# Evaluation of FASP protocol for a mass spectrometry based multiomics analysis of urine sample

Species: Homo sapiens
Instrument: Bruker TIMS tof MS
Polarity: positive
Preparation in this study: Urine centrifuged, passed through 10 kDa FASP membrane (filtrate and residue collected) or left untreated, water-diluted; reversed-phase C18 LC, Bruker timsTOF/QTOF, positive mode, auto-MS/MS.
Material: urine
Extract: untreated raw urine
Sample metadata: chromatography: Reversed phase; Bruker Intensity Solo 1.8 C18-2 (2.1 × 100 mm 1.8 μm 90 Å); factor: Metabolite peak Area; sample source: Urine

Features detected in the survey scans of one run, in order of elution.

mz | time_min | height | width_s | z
144.990 | 0.72 | 5.1e3 | 6 | -
261.002 | 0.72 | 5.1e3 | 7 | -
234.958 | 0.72 | 3.2e3 | 7 | 1
185.063 | 0.72 | 2.6e3 | 5 | -
84.034 | 0.72 | 2.2e3 | 7 | -
130.999 | 0.72 | 2.2e3 | 7 | -
83.008 | 0.72 | 2.0e3 | 6 | -
187.079 | 0.73 | 7.1e3 | 6 | -
305.020 | 0.73 | 6.8e3 | 6 | 1
189.094 | 0.73 | 6.1e3 | 6 | 1
229.001 | 0.73 | 2.9e3 | 5 | -
99.028 | 0.73 | 2.5e3 | 5 | -
65.981 | 0.73 | 2.4e3 | 5 | -
289.032 | 0.73 | 2.3e3 | 5 | -
261.027 | 0.74 | 9.2e3 | 5 | -
244.980 | 0.74 | 7.8e3 | 5 | 1
40.969 | 0.74 | 7.5e3 | 6 | -
304.024 | 0.74 | 7.0e3 | 6 | -
243.993 | 0.74 | 6.7e3 | 5 | -
244.987 | 0.74 | 6.6e3 | 6 | 1
260.957 | 0.74 | 4.6e3 | 7 | -
319.000 | 0.74 | 3.8e3 | 6 | -
39.962 | 0.74 | 3.5e3 | 6 | -
140.915 | 0.74 | 3.0e3 | 6 | -
170.925 | 0.74 | 3.0e3 | 6 | -
234.178 | 0.74 | 3.0e3 | 7 | -
358.957 | 0.74 | 2.8e3 | 5 | 1
260.012 | 0.74 | 2.8e3 | 5 | -
55.956 | 0.74 | 2.6e3 | 6 | -
81.959 | 0.74 | 2.5e3 | 4 | -
202.930 | 0.74 | 1.8e3 | 5 | -
188.081 | 0.74 | 1.7e3 | 5 | -
232.924 | 0.75 | 7.6e3 | 7 | -
572.828 | 0.75 | 7.6e3 | 4 | 1
244.018 | 0.75 | 7.6e3 | 5 | -
245.014 | 0.75 | 7.0e3 | 5 | -
426.895 | 0.75 | 6.4e3 | 5 | -
70.979 | 0.75 | 5.7e3 | 6 | -
274.988 | 0.75 | 5.0e3 | 5 | 1
69.982 | 0.75 | 5.0e3 | 6 | -
